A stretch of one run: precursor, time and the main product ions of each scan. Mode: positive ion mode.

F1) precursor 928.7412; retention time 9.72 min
59.0631 2
135.1138 1
267.2051 2
311.2697 1
583.4595 2
583.4902 2
609.5110 6
647.5109 2
734.6181 1
761.5002 2
822.6716 3
831.5033 3
833.5149 3
849.5328 2
863.5864 6
893.6322 5
893.7588 7
896.7379 8
896.7886 3
911.7276 6
916.7156 1
928.7531 100

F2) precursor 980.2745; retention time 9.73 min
119.0821 1
147.0636 1
184.0723 1
221.0906 5
225.0412 1
281.0536 5
295.1039 2
341.0160 3
355.0690 11
415.0378 4
429.0880 11
503.1048 9
725.1603 3
785.6024 1
786.5923 16
786.6154 1
963.2659 3
980.2808 100

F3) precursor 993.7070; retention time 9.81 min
116.9690 3
145.1032 3
159.1171 3
195.0364 59
293.2218 3
294.2269 3
312.2498 5
337.2698 7
338.2778 5
386.2791 3
623.5117 5
647.5011 62
648.5091 100
671.4816 7
696.5033 8
798.6478 4
821.6528 4
843.7213 4
976.7181 3
976.7498 22
990.5826 3

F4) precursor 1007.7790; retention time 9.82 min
59.0644 7
116.9625 2
184.0729 8
195.0363 8
771.6245 4
813.5977 11
813.6213 10
813.6511 16
813.6934 6
813.7448 1
848.6970 6
922.6337 5
922.6959 3
947.6941 11
947.7274 5
949.7044 2
990.8245 3
990.8406 16
990.8867 10
1007.7721 100

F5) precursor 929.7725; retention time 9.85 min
59.0639 3
195.0344 1
584.4691 1
601.5799 1
735.5986 1
847.6505 2
847.6827 12
847.7142 6
864.5935 1
871.6917 2
894.6404 2
912.7914 1
929.7784 100

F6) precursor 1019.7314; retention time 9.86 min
116.9678 4
195.0356 80
873.6938 3
1002.7452 2
1016.4899 4
1019.7208 100

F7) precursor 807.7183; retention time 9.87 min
59.0630 11
184.0736 2
549.4906 1
805.1430 1
807.7177 100

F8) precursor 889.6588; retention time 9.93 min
573.4838 1
574.4920 2
575.5048 4
576.5089 6
577.5118 1
578.5187 1
589.4792 1
590.4774 1
601.5186 8
602.5218 19
603.5309 1
604.5380 5
872.7314 2
872.7684 1
873.6713 1
873.6974 1
889.6650 100

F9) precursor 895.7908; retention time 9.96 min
243.2110 2
261.2222 4
263.2372 2
287.2374 2
311.2590 2
337.2748 6
338.2777 4
339.2886 2
547.4736 3
548.4761 6
573.4874 16
574.4915 36
575.5045 2
576.5067 3
595.4703 12
596.4750 23
597.4884 48
598.4919 100
599.5038 41
600.5076 84
601.5172 9
602.5220 21
623.5051 6
624.5081 14
650.5233 5
860.7213 8
878.7336 96
892.8904 3

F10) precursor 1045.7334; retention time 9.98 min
116.9668 2
195.0365 80
849.6934 4
850.6855 8
850.7163 4
851.7012 31
1045.7389 100

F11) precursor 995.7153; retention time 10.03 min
116.9687 4
195.0361 97
311.2330 5
647.4968 7
648.4993 9
649.5195 60
650.5214 100
673.5262 5
674.5277 7
695.5220 5
696.5043 10
698.5375 4
845.7518 4
978.7605 23

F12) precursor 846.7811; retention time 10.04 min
261.2223 4
262.2254 3
263.2357 3
545.4592 6
546.4608 21
547.4690 49
548.4763 83
549.4802 100
550.4915 43
551.4945 42
571.4724 7
572.4764 28
573.4818 49
574.4911 47
575.4958 60
576.5027 12
577.5103 13
599.5004 11
600.5076 43
601.5112 65
602.5187 9
603.5240 13
811.7054 12
828.7108 3
829.7199 73
844.0308 4

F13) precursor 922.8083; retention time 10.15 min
289.2535 3
311.2390 5
312.2419 4
313.2717 5
314.2759 3
337.2736 5
339.2877 3
573.4869 9
574.4907 4
575.5012 36
576.5068 89
577.5095 76
597.4861 7
599.5027 51
600.5064 11
601.5139 27
602.5197 5
603.5290 5
622.4894 4
623.5007 30
624.5046 18
625.5173 100
627.5318 17
647.5030 4
648.5051 19
649.5080 28
650.5225 3
651.5310 12
887.7455 8
905.7547 93
919.8121 7

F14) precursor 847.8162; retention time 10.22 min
237.2218 2
263.2372 5
264.2407 2
313.2743 2
547.4718 49
548.4747 71
549.4861 79
550.4887 100
551.5012 3
552.5075 5
573.4869 63
574.4896 92
575.5020 62
576.5045 90
577.5171 3
578.5209 7
601.5190 36
602.5217 71
604.5367 5
812.7197 7
830.7307 37
845.0327 7

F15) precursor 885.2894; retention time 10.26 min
203.1798 3
261.2240 2
262.2525 5
264.2690 14
537.4855 3
561.4695 3
561.4961 4
563.5050 42
564.5012 4
575.4922 5
575.5129 3
580.8282 43
581.8370 25
584.5692 3
585.4910 14
586.5968 17
587.5007 30
589.5193 20
591.5461 3
597.4835 8
598.4887 3
599.5014 23
601.5215 7
611.5049 8
612.6050 3
612.8810 16
613.5203 3
613.8898 14
625.5249 11
849.7391 3
866.8325 92
867.7433 23
867.8069 7
878.7292 15
881.9040 3
885.2928 100

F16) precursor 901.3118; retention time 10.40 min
203.1791 6
204.1834 4
269.2263 5
270.2309 4
287.2366 7
288.2401 7
313.2746 6
314.2774 6
339.2872 7
340.2935 7
575.4979 5
576.5070 11
577.5168 39
578.5212 98
579.5237 100
580.5299 4
596.8569 13
597.8660 8
598.4888 4
599.5005 15
600.5073 41
601.5107 65
602.5212 34
603.5274 40
604.5386 12
605.5397 12
612.8856 7
625.5241 6
626.5207 27
627.5261 38
628.5312 5
865.7413 4
882.8544 5
883.7648 58
884.7673 5
901.3188 28

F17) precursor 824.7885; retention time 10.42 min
522.4649 4
523.4711 18
524.4758 49
525.4777 48
549.4849 25
550.4919 82
551.4951 100
552.5057 21
553.5085 25
577.5186 9
578.5217 36
579.5246 51
807.7334 3
822.1113 2

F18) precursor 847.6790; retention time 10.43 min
261.2197 4
263.2416 6
314.2785 6
547.4731 21
548.4767 41
549.3826 4
549.4883 77
550.4796 21
550.4976 46
551.4890 7
551.5095 13
552.5085 34
573.4869 37
574.4913 100
574.6500 3
575.5038 58
576.5070 55
577.5205 29
578.5202 20
579.5338 5
580.5446 7
601.5074 14
601.5459 3
601.6168 4
602.5151 25
602.5430 9
603.5238 3
604.5507 8
812.7189 8
830.7239 20
830.7567 7

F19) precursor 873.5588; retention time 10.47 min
203.1786 3
261.2234 3
262.2278 3
269.2259 3
287.2351 6
288.2324 4
313.2751 8
314.2785 5
337.2760 4
549.4905 6
550.4967 4
551.5023 32
552.5079 50
573.4823 21
574.4894 33
575.5013 80
576.5030 83
577.5184 41
578.5199 33
598.5853 3
599.5034 51
600.5060 100
601.5145 25
602.5248 26
604.5309 6
606.5533 6
838.7292 10
856.7479 49
857.7772 8

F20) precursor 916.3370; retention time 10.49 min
610.8732 8
611.8796 79
612.8864 74
613.8922 29
614.8939 3
916.3395 100

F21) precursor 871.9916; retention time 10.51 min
135.1169 3
147.1154 11
161.1340 6
219.2089 4
233.2330 7
243.2078 5
250.2526 20
252.2639 10
262.2346 5
287.2747 11
369.3369 22
369.3549 82
572.4871 14
572.5723 100
572.5922 28
573.4919 47
574.4821 14
574.5849 68
576.5260 5
597.4937 7
598.5826 4
599.4876 29
600.4944 13
600.5186 33
600.6216 11
813.6263 85
854.8221 57

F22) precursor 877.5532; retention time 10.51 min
264.2387 2
265.2474 2
575.5024 14
576.5062 55
577.5104 100
578.5179 97
579.5247 77
580.5262 41
601.5168 11
602.5210 49
603.5256 93
604.5296 61
605.5402 11
606.5436 6
842.7603 3
859.7607 5
860.7684 15

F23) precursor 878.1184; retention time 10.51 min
263.2377 2
265.2483 2
575.5005 11
576.5070 43
577.5117 87
578.5175 100
579.5255 70
580.5293 55
601.5165 7
602.5231 37
603.5259 81
604.5303 73
605.5394 10
606.5439 9
842.7609 3
860.7709 21

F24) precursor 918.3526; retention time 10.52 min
611.8870 2
612.8864 17
613.8911 100
614.8978 17
918.3509 84

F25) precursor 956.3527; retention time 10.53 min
59.0630 7
100.1116 2
575.4973 1
576.5101 1
605.5222 1
611.9205 1
612.8854 7
613.8947 29
614.8741 1
614.9011 6
656.5712 1
673.5048 1
920.8581 2
938.8950 3
956.3627 100

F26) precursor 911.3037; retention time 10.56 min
578.5225 1
589.5306 1
604.9128 1
605.8440 1
606.8441 20
607.8516 22
608.8594 17
609.8615 15
610.8727 10
611.8800 8
612.8840 3
612.9165 1
613.8845 1
613.9119 1
614.8782 1
623.4891 1
629.6483 1
654.5591 1
905.7603 9
905.7979 1
908.3439 1
911.3032 100

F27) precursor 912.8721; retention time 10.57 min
203.1815 4
262.2541 3
264.2703 15
269.2271 5
287.2378 8
327.2870 4
339.2879 4
565.5172 9
589.5170 8
591.5338 80
599.5051 6
601.5212 3
603.5302 4
607.8536 4
608.8595 9
609.8622 6
610.8708 5
611.4995 4
611.8798 4
612.6024 3
612.8847 3
613.5156 23
614.6239 18
615.5322 10
625.5170 21
627.5338 7
628.5989 3
630.6202 15
632.6314 27
639.5295 7
830.7297 3
894.8616 100
895.7736 25
909.8690 3

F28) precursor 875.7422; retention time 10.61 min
263.2368 2
552.5073 3
574.4918 2
575.5026 48
576.5070 91
577.5178 48
578.5222 83
601.5186 45
602.5226 100
603.5344 7
604.5386 12
840.7518 3
858.7623 17
872.9691 2

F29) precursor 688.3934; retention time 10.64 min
135.1110 2
147.1180 3
201.1604 4
341.0131 4
367.3317 5
369.3149 4
369.3521 100
373.1422 5
431.0827 4

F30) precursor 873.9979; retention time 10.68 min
252.2707 8
552.5205 5
573.4907 18
574.4989 24
574.5862 45
574.6054 13
575.5060 41
576.5092 100
576.5934 4
576.6135 17
577.5060 4
578.5262 11
594.6025 3
599.5022 25
600.5013 53
600.6032 10
601.5222 28
602.5151 22
602.5398 5
602.6289 11
815.6724 4
856.7043 4
856.7551 34
856.8309 23
856.8602 20

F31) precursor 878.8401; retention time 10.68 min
265.2526 2
266.2573 2
575.5053 3
576.5077 10
577.5186 50
578.5228 100
579.5256 100
580.5371 8
581.5416 8
603.5359 23
604.5392 73
605.5422 82
607.5597 3
861.7806 9
875.9876 3

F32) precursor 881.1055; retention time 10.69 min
266.2517 3
576.5262 2
577.5155 13
578.5217 41
579.5268 88
580.5295 100
581.5323 62
582.5493 6
583.5494 4
603.5382 5
604.5419 21
605.5414 46
606.5457 57
607.5479 46
863.7873 6

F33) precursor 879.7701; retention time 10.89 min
577.5186 56
578.5217 90
579.5339 54
580.5366 86
605.5499 54
606.5533 100
862.7899 3
876.9944 3

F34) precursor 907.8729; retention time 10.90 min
59.0631 42
577.5162 21
578.5203 41
579.5241 7
580.5248 3
603.5356 6
604.5359 29
605.5414 63
606.5486 87
607.5569 100
608.5615 95
609.5716 5
610.5737 3
632.5685 4
633.5764 18
634.5820 34
890.8098 4
904.9234 5

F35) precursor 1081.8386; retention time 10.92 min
116.9677 5
184.0715 2
195.0357 92
887.7562 9
935.7963 3
1081.8346 100

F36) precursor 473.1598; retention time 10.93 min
116.9678 12
134.9789 5
195.0355 72
237.0815 100
279.0934 25
473.1547 20

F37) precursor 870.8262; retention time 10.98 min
369.3517 1
549.4939 1
579.5375 3
580.5350 12
581.5416 29
582.5436 40
583.5472 23
812.6077 1
870.8240 100

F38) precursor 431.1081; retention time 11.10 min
116.9669 14
134.9781 2
195.0354 60
237.0825 100
431.1138 10

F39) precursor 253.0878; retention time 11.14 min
59.0627 38
114.9528 2
116.9671 64
134.9780 6
152.9881 2
195.0361 100
253.0898 13

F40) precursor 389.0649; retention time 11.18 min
116.9679 25
134.9779 4
152.9867 2
195.0359 100
371.0539 18
389.0659 6

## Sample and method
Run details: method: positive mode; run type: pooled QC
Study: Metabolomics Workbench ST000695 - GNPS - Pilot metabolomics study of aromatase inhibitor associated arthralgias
